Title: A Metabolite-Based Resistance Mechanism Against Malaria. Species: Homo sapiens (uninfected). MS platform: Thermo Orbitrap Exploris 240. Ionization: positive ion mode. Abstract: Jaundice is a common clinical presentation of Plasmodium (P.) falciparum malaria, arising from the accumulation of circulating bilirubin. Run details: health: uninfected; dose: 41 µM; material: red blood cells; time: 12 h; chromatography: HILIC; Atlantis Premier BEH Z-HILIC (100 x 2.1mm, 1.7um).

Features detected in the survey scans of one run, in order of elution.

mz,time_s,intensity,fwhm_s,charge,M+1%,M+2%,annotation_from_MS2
74.096,1,5.7e6,3,-,-,-,
74.096,17,4.3e6,18,-,-,-,
74.096,23,4.7e6,6,-,-,-,
74.096,25,4.7e6,3,-,-,-,
74.096,27,4.6e6,17,-,-,-,
60.044,30,7.3e5,5,-,-,-,
708.511,43,1.7e6,5,1,48,12,
60.044,43,8.5e5,12,-,-,-,
448.290,44,2.4e6,4,1,22,-,
403.232,44,1.9e6,5,1,21,-,
647.458,44,1.4e6,5,1,45,11,
425.214,44,1.0e6,5,1,21,-,
378.357,45,7.0e6,5,1,22,3,
350.326,46,2.5e7,5,1,21,2,
333.300,46,6.5e6,5,1,24,2,
394.352,46,2.6e6,5,1,23,-,C21H48NO5+
336.310,46,2.4e6,5,1,23,-,
364.342,46,1.0e6,5,1,21,-,
319.284,46,8.4e5,6,1,21,-,Triethylene Glycol Monododecyl Ether; C18H38O4 [M+H]+
380.337,46,7.9e5,5,1,22,-,
281.138,47,8.0e5,6,1,20,6,C15H21O5+
460.269,48,6.1e7,6,1,28,4,
432.237,48,5.1e7,6,1,27,4,
415.211,48,3.0e7,6,1,26,4,
486.265,48,3.5e6,6,1,27,5,
473.264,48,3.3e6,6,1,31,5,
453.167,48,3.1e6,6,1,29,8,
459.248,48,2.4e6,6,1,38,-,
488.300,48,1.9e6,6,1,29,-,
437.193,48,1.6e6,6,1,24,-,
458.234,48,1.3e6,6,1,31,14,
485.269,48,8.5e5,6,-,-,-,
329.149,48,7.6e5,6,1,18,-,
269.128,48,7.0e5,6,1,17,-,C16H17N2O2+
98.096,49,6.4e6,5,1,8,-,C6H12N+
347.160,49,2.3e6,6,1,22,-,C18H23N2O5+
361.175,49,1.0e6,6,1,20,-,
384.295,49,7.5e5,6,1,18,-,
166.086,50,3.9e6,4,1,11,-,C9H12NO2+
309.227,50,1.2e6,5,1,13,-,C15H33O6+
212.091,51,1.9e6,4,1,9,-,C10H14NO4+
251.185,52,2.1e6,4,1,14,-,
196.096,52,1.2e6,4,1,10,-,C10H14NO3+
60.044,52,9.1e5,11,-,-,-,
428.372,53,1.4e7,5,1,27,4,
315.133,53,7.4e6,6,1,16,1,C17H19N2O4+
256.118,53,2.1e6,4,1,13,-,C12H18NO5+
317.113,53,7.5e5,4,-,-,-,
450.357,53,7.2e5,6,1,36,-,C27H48NO4+
400.341,54,4.5e7,5,1,24,3,C23H46NO4+
426.357,54,3.5e7,6,1,26,4,C25H48NO4+
424.341,54,6.8e6,5,1,26,3,C25H46NO4+
333.144,54,3.7e6,6,1,18,-,C17H21N2O5+
414.357,54,3.6e6,6,1,24,3,CAR 17:0; C24H47NO4 [M+H]+
412.341,54,8.1e5,5,1,27,-,CAR 17:1; C24H45NO4 [M+H]+
393.165,54,6.9e5,6,-,-,-,
386.326,55,3.0e6,6,1,22,-,CAR 15:0; C22H43NO4 [M+H]+
398.326,55,2.8e6,5,1,25,12,C23H44NO4+
301.118,55,2.1e6,6,1,15,-,
422.326,55,7.4e5,5,1,24,-,C25H44NO4+
372.310,56,3.9e6,5,1,24,-,
362.326,56,2.8e6,4,1,22,-,
615.178,56,2.5e6,4,1,36,-,
406.352,56,1.0e6,5,1,27,-,C22H48NO5+
274.274,57,1.2e7,3,-,-,-,
318.300,57,1.1e7,4,1,19,-,
361.139,57,2.9e6,6,1,19,-,C18H21N2O6+
172.206,57,2.0e6,4,-,-,-,C11H26N+
476.306,57,1.8e6,4,-,-,-,
432.280,57,1.6e6,3,-,-,-,
212.091,57,1.5e6,6,-,-,-,C10H14NO4+
564.358,57,1.2e6,4,-,-,-,C24H50O13 [M+NH4]+
388.253,57,1.2e6,3,-,-,-,
230.247,57,1.1e6,4,-,-,-,
520.331,57,1.1e6,3,-,-,-,
440.336,57,1.1e6,4,-,-,-,CAR 18:2;O; C25H45NO5 [M+H]+
198.076,57,9.9e5,5,-,-,-,
608.384,57,7.4e5,5,-,-,-,
258.097,57,7.2e5,6,-,-,-,C11H16NO6+
524.370,58,1.9e7,3,1,29,5,LPC 18:0; C26H54NO7P [M+H]+
130.159,58,1.4e7,4,-,-,-,
195.122,58,6.2e6,7,1,7,-,
239.148,58,6.2e6,4,1,10,-,C10H23O6+
300.201,58,3.2e6,4,1,13,4,
256.175,58,2.4e6,4,-,-,-,
114.091,58,1.7e6,12,1,6,-,
319.128,58,1.4e6,4,1,18,-,
344.227,58,1.3e6,4,-,-,-,
283.175,58,1.1e6,5,-,-,-,
797.053,59,1.9e6,4,-,-,-,
797.159,59,1.9e6,4,-,-,-,
841.389,59,1.7e6,4,-,-,-,
841.333,59,1.4e6,4,-,-,-,
797.106,59,1.3e6,5,-,-,-,
757.401,59,1.2e6,4,-,-,-,
890.764,59,1.1e6,4,-,-,-,
184.985,59,1.1e6,7,-,-,-,
797.264,59,9.6e5,4,-,-,-,
841.556,59,9.0e5,3,-,-,-,
841.111,59,8.5e5,4,-,-,-,
890.646,59,8.5e5,4,-,-,-,
890.705,59,8.0e5,4,-,-,-,
757.301,59,8.0e5,4,-,-,-,
890.823,59,7.6e5,4,-,-,-,
797.316,59,7.4e5,4,-,-,-,
74.096,60,2.3e6,5,-,-,-,
841.222,60,1.7e6,4,-,-,-,
841.278,60,1.4e6,5,-,-,-,
797.001,60,1.4e6,4,-,-,-,
796.947,60,1.2e6,4,-,-,-,
841.166,60,9.9e5,4,3,101,-,
757.201,60,7.7e5,4,-,-,-,
757.251,60,7.6e5,4,-,-,-,
111.091,62,1.1e6,7,-,-,-,C6H11N2+
201.138,62,1.0e6,12,-,-,-,C13H17N2+
240.180,62,9.6e5,10,1,10,-,
74.096,63,5.5e6,5,-,-,-,
79.021,63,1.1e6,3,-,-,-,
79.021,66,1.1e7,3,-,-,-,
182.081,68,9.0e5,15,-,-,-,C9H12NO3+
79.021,70,1.6e7,4,-,-,-,
79.021,72,2.4e7,3,-,-,-,
79.021,73,2.8e7,4,-,-,-,
111.092,73,1.0e6,13,1,6,-,C6H11N2+
74.096,74,5.4e6,7,1,5,-,
79.021,74,3.9e7,4,1,2,6,
123.055,74,9.1e5,15,-,-,-,Nicotinamide; C6H6N2O [M+H]+
79.021,77,4.8e7,4,1,2,-,
123.055,78,1.2e6,7,-,-,-,Nicotinamide; C6H6N2O [M+H]+
79.021,79,5.0e7,6,-,-,-,
74.096,79,5.1e6,4,-,-,-,
74.096,82,5.1e6,18,-,-,-,
304.299,82,1.7e6,360,1,22,3,C21H38N [M]+
400.342,84,1.0e7,4,1,24,3,C23H46NO4+
426.357,84,5.8e6,4,1,26,3,C25H48NO4+
332.331,84,4.2e6,312,1,23,3,C23H42N [M]+
428.373,84,2.1e6,5,1,26,3,
424.342,84,1.3e6,4,1,23,-,C25H46NO4+
361.139,84,1.0e6,4,1,19,-,
414.357,84,7.3e5,4,1,28,-,C24H48NO4+
258.097,85,2.5e6,3,-,-,-,C11H16NO6+
372.310,85,1.3e6,4,-,-,-,
386.326,85,8.6e5,3,1,19,-,C22H44NO4+
256.175,85,8.3e5,8,1,10,-,
284.206,85,7.2e5,10,1,13,-,
239.149,86,2.0e6,9,1,9,-,
79.021,86,5.0e7,6,1,2,-,
195.122,87,3.1e6,5,1,7,-,
240.180,87,1.3e6,5,1,9,-,
81.017,89,2.5e6,16,-,-,-,
707.239,91,8.8e5,6,1,46,13,
616.176,92,4.6e7,14,1,40,7,
614.180,92,2.9e6,13,1,40,-,
68.464,92,1.9e6,6,-,-,-,
657.202,92,1.0e6,13,1,37,8,
79.021,93,2.7e8,5,1,1,-,
694.190,93,1.6e7,5,1,40,7,
361.139,93,1.0e7,4,1,18,-,
123.055,93,7.5e6,4,1,9,-,
80.024,93,5.6e6,8,1,11,5,
201.138,93,3.8e6,3,1,16,-,C13H17N2+
319.128,93,2.2e6,3,1,16,-,C16H19N2O5+
97.039,93,2.2e6,3,-,-,-,
301.118,93,1.3e6,4,-,-,-,C16H17N2O4+
347.123,93,1.2e6,3,-,-,-,C17H19N2O6+
692.194,93,8.8e5,5,1,41,-,
151.096,93,7.6e5,4,-,-,-,
302.102,93,7.0e5,3,-,-,-,
79.021,94,3.5e8,4,1,1,-,
496.339,94,9.0e6,4,1,25,3,LPC 16:0; C24H50NO7P [M+H]+
80.024,94,8.0e6,3,1,7,3,
524.370,94,4.3e6,4,1,28,-,LPC 18:0; C26H54NO7P [M+H]+
522.355,94,1.5e6,3,1,29,-,LPC 18:1; C26H52NO7P [M+H]+
260.185,94,1.2e6,5,-,-,-,
63.998,94,1.0e6,4,-,-,-,
61.011,94,9.7e5,4,-,-,-,
529.399,94,9.5e5,3,1,33,-,
261.123,94,7.2e5,3,-,-,-,C14H17N2O3+
684.163,96,8.3e5,25,-,-,-,
79.021,97,1.2e8,5,1,3,-,
68.464,97,1.2e6,6,-,-,-,
79.021,98,6.3e7,4,-,-,-,
293.149,98,8.6e5,5,1,12,-,C15H21N2O4+
79.021,100,5.2e7,10,-,-,-,
220.118,103,1.7e6,8,1,13,-,pantothenic acid; C9H17NO5 [M+H]+
168.065,111,1.3e7,15,1,9,1,C8H10NO3+
150.055,111,3.0e6,15,1,9,-,C8H8NO2+
293.149,111,7.0e5,7,1,14,-,
74.096,112,1.6e6,9,-,-,-,
246.170,114,2.4e6,13,1,13,-,
74.096,117,1.5e6,5,-,-,-,
180.081,117,8.3e5,7,-,-,-,
176.074,118,1.2e6,10,1,8,5,C7H14NO2S+
79.021,122,1.1e7,16,-,-,-,
302.196,126,7.6e5,10,1,14,-,
74.096,129,1.6e6,9,-,-,-,
170.081,135,2.8e6,16,1,9,1,pyridoxine; C8H11NO3 [M+H]+
79.021,137,6.5e6,3,-,-,-,
79.021,139,6.0e6,7,-,-,-,
232.154,143,2.9e6,19,1,13,1,CAR 4:0; C11H21NO4 [M+H]+
74.096,143,2.3e6,5,-,-,-,
118.122,145,9.3e5,6,-,-,-,N;N-Diethylethanolamine; C6H15NO [M+H]+
79.021,147,5.2e6,21,-,-,-,
137.046,147,2.7e6,4,-,-,-,
74.096,147,2.5e6,6,-,-,-,
118.122,149,3.1e6,7,-,-,-,N;N-Diethylethanolamine; C6H15NO [M+H]+
74.096,149,2.4e6,4,-,-,-,
60.044,152,8.8e5,41,-,-,-,
137.046,154,4.9e7,3,-,-,-,
159.028,154,4.1e6,17,-,-,-,
118.122,154,3.4e6,12,1,6,-,N;N-Diethylethanolamine; C6H15NO [M+H]+
175.001,155,3.7e6,17,1,7,9,
295.066,155,1.8e6,15,1,10,-,
138.043,157,9.1e5,6,-,-,-,
60.044,157,8.7e5,15,-,-,-,
355.063,158,8.9e5,12,1,18,5,
181.083,158,8.8e5,17,-,-,-,
752.214,158,6.9e5,15,1,50,14,
137.046,159,6.2e7,8,1,0,-,
273.084,159,3.8e6,13,1,11,-,
138.049,159,3.4e6,15,1,2,-,
182.103,159,1.1e6,19,1,9,-,
138.043,159,9.4e5,3,-,-,-,
134.117,162,2.1e6,13,1,6,-,C6H16NO2+
138.043,162,8.0e5,5,1,7,-,
74.096,162,1.5e6,9,-,-,-,
79.021,164,3.2e6,6,-,-,-,
74.096,170,1.7e6,7,-,-,-,
79.021,175,3.0e6,7,-,-,-,
61.040,175,1.4e6,12,-,-,-,
79.021,179,2.7e6,13,-,-,-,
74.096,180,1.8e6,12,-,-,-,
202.180,182,1.6e6,17,1,13,-,4-Hydroxy-1-(2-hydroxyethyl)-2;2;6;6-tetramethylpiperidine; C11H23NO2 [M+H]+
188.070,183,3.6e6,16,1,12,1,
247.144,185,3.5e7,16,1,16,1,Hypaphorine; C14H18N2O2 [M+H]+
263.139,186,1.0e7,28,1,14,1,C14H19N2O3+
60.044,187,9.4e5,16,-,-,-,
74.096,191,1.8e6,7,-,-,-,
79.021,192,2.2e6,5,-,-,-,
218.138,194,5.3e7,23,1,11,-,
79.021,197,2.2e6,8,-,-,-,
114.066,199,3.4e6,5,1,5,-,
79.021,201,2.0e6,7,-,-,-,
60.044,201,7.9e5,4,-,-,-,
74.096,202,2.0e6,10,-,-,-,
104.107,203,1.8e6,4,-,-,-,C5H14NO+
190.107,204,8.2e5,9,-,-,-,C8H16NO4+
114.066,205,3.4e6,12,-,-,-,
74.096,206,2.0e6,8,-,-,-,
105.110,207,1.4e6,4,-,-,-,
190.107,207,8.7e5,13,1,9,-,C8H16NO4+
60.044,210,7.9e5,6,-,-,-,
104.107,211,6.9e7,3,1,6,-,C5H14NO [M]+
60.044,212,8.8e5,10,-,-,-,
104.107,214,1.2e8,4,1,3,-,C5H14NO [M]+
104.107,218,1.5e8,6,1,0,-,C5H14NO [M]+
148.114,218,7.9e5,14,1,8,-,
74.096,219,1.1e6,7,-,-,-,
105.110,221,7.9e6,4,1,4,-,
104.109,221,1.0e6,5,-,-,-,
60.044,222,8.7e5,4,-,-,-,
104.107,223,1.4e8,8,1,0,-,C5H14NO+
105.110,224,7.8e6,11,1,2,-,
104.107,226,1.3e8,4,1,0,-,C5H14NO+
105.110,231,4.4e6,3,-,-,-,
74.096,231,1.4e6,4,-,-,-,
105.110,234,2.5e6,5,-,-,-,
74.096,237,1.8e6,15,-,-,-,
60.044,237,7.9e5,45,-,-,-,
76.076,240,9.5e5,3,-,-,-,
186.149,241,1.1e6,44,1,11,-,C10H20NO2+
161.136,242,1.7e6,10,1,4,-,
76.076,243,5.5e6,4,-,-,-,
160.133,244,1.8e7,23,1,9,1,C8H18NO2+
76.076,245,7.0e6,4,-,-,-,
74.096,246,1.6e6,20,-,-,-,
76.076,248,9.7e6,4,-,-,-,
76.076,249,1.0e7,6,-,-,-,
76.076,255,1.2e7,18,1,0,-,
151.144,255,1.2e6,19,1,6,-,C6H19N2O2+
104.107,259,9.1e5,5,-,-,-,C5H14NO [M]+
74.096,264,1.4e6,10,-,-,-,
76.076,266,7.8e6,9,-,-,-,
90.091,266,1.1e6,7,-,-,-,C4H12NO+
90.091,271,1.3e6,5,1,5,-,C4H12NO+
166.086,271,9.2e5,7,-,-,-,C9H12NO2+
120.081,281,1.5e6,6,-,-,-,C8H10N+
79.021,285,7.5e5,11,-,-,-,
132.102,288,8.3e6,6,-,-,-,
86.096,288,1.1e6,6,-,-,-,C5H12N+
190.012,292,9.9e5,9,1,6,-,
106.086,292,9.7e5,6,-,-,-,C4H12NO2+
166.086,293,2.7e7,18,1,0,1,C9H12NO2+
132.102,293,2.4e7,6,1,4,-,
167.089,293,3.1e6,16,1,5,-,
172.106,294,1.1e7,18,1,3,1,
120.081,295,3.6e6,12,1,10,1,C8H10N+
126.101,295,1.1e6,11,-,-,-,
204.116,296,1.4e6,9,-,-,-,
79.021,296,7.5e5,4,-,-,-,
132.104,296,7.3e5,4,-,-,-,
205.120,297,7.9e5,9,1,8,-,
132.102,298,3.3e7,3,1,8,-,
106.086,298,1.3e6,6,1,4,-,C4H12NO2+
204.117,299,1.7e6,18,-,-,-,
204.123,300,2.0e8,33,1,10,1,Acetylcarnitine; C9H17NO4 [M+H]+
132.102,301,4.7e7,8,1,6,-,
86.096,302,6.5e6,4,-,-,-,C5H12N+
139.119,302,5.0e6,8,-,-,-,
205.120,303,8.1e5,6,1,7,-,
74.096,304,7.4e5,13,-,-,-,
133.105,305,4.0e6,6,1,8,-,
204.127,306,2.6e6,9,-,-,-,
204.130,306,1.3e6,5,-,-,-,
172.133,306,1.2e6,14,-,-,-,
139.119,307,5.8e6,5,1,1,1,
132.102,308,6.3e7,7,1,7,-,C6H14NO2+
86.096,308,7.7e6,10,1,5,-,C5H12N+
139.119,310,5.9e6,8,-,-,-,
133.105,310,4.1e6,6,1,3,-,
200.128,311,1.5e6,15,1,13,-,C10H18NO3+
262.165,313,4.4e6,25,1,12,1,CAR 5:0;O; C12H23NO5 [M+H]+
200.128,313,1.4e6,6,1,13,-,C10H18NO3+
172.133,318,1.6e6,24,1,9,-,C9H18NO2+
204.118,318,1.0e6,6,-,-,-,
74.096,319,8.9e5,13,-,-,-,
144.102,320,7.5e6,4,-,-,-,
192.123,320,7.2e5,65,1,12,23,C8H18NO4+
86.096,324,3.9e6,3,-,-,-,C5H12N+
133.105,324,2.0e6,10,-,-,-,
292.132,324,1.4e6,18,1,13,-,
133.105,327,2.2e6,5,-,-,-,
86.096,329,6.8e6,11,-,-,-,C5H12N+
144.102,332,1.2e8,13,-,-,-,
202.155,332,1.7e6,4,-,-,-,C9H20N3O2+
132.102,334,5.3e7,4,-,-,-,
132.102,336,5.9e7,7,1,0,-,
86.096,336,9.2e6,14,1,5,-,C5H12N+
221.092,336,5.7e6,14,1,12,1,
139.119,336,5.4e6,18,-,-,-,
133.105,336,3.9e6,8,1,6,-,
202.155,336,2.2e6,16,1,12,-,C9H20N3O2+
287.196,338,6.7e6,13,1,15,1,
265.112,338,5.1e6,27,-,-,-,Thiamine; C12H17N4OS [M]+
279.134,339,1.1e6,16,1,15,-,C14H19N2O4+
144.105,340,1.2e6,14,-,-,-,
144.102,343,1.4e8,12,1,8,-,
182.058,343,1.9e6,19,-,-,-,
188.139,344,1.1e6,18,1,10,-,
74.096,344,8.6e5,10,-,-,-,
118.086,345,2.1e6,4,-,-,-,
144.102,346,1.1e8,6,-,-,-,
118.086,348,1.2e7,4,-,-,-,
176.128,349,1.2e7,16,1,7,-,C8H18NO3+
177.131,349,1.1e6,6,1,4,-,
86.096,349,8.8e5,7,-,-,-,C5H12N+
186.112,350,1.4e6,7,-,-,-,C9H16NO3+
176.139,353,2.1e6,6,-,-,-,
188.070,353,1.9e6,11,1,10,-,
205.097,354,3.3e6,12,1,12,-,Tryptophan; C11H12N2O2 [M+H]+
186.112,355,1.6e6,8,1,12,-,C9H16NO3+
118.083,355,1.1e6,6,-,-,-,
156.042,355,1.1e6,5,-,-,-,
119.089,358,7.2e6,6,-,-,-,
303.191,358,1.9e6,10,1,15,-,C14H27N2O5+
118.083,359,1.2e6,8,1,6,-,
176.139,360,2.7e6,10,-,-,-,
179.005,360,1.4e6,5,-,-,-,
118.086,361,1.6e8,5,1,6,-,
74.096,361,1.5e6,19,-,-,-,
156.042,361,1.2e6,9,1,7,-,
118.086,363,1.6e8,4,1,5,-,
235.165,363,8.5e6,12,1,11,1,
184.133,364,4.0e6,13,1,12,1,C10H18NO2+
118.089,365,1.2e6,11,-,-,-,
162.124,365,1.1e6,8,1,8,-,
132.102,366,1.4e6,7,-,-,-,
156.072,367,7.1e5,6,-,-,-,
74.096,371,2.1e6,12,-,-,-,
111.091,371,9.3e5,7,-,-,-,C6H11N2+
118.086,372,5.8e7,5,1,5,-,
188.128,372,3.7e7,10,1,0,1,C9H18NO3+
179.005,372,5.7e6,10,1,5,-,Arsenobetaine; C5H11AsO2 [M+H]+
189.131,372,3.6e6,7,1,4,1,
383.138,373,8.9e5,10,1,18,5,
248.149,375,4.5e6,8,1,13,1,CAR 4:0;O; C11H21NO5 [M+H]+
74.096,375,2.4e6,5,-,-,-,
150.058,376,6.0e6,11,1,5,4,Methionine; C5H11NO2S [M+H]+
156.072,376,2.0e6,11,-,-,-,
118.086,377,9.9e6,13,-,-,-,
146.165,377,7.5e5,5,1,7,-,
176.128,378,2.4e7,11,1,9,1,C8H18NO3+
150.112,378,1.1e6,9,1,7,-,
74.096,381,2.9e6,6,1,5,-,
138.055,382,2.5e6,14,-,-,-,C7H8NO2+
111.091,382,1.1e6,9,-,-,-,C6H11N2+
146.117,385,5.5e7,13,1,8,-,C7H16NO2+
74.096,385,3.3e6,6,1,5,-,
74.096,387,3.5e6,3,-,-,-,
111.092,387,1.2e6,7,-,-,-,C6H11N2+
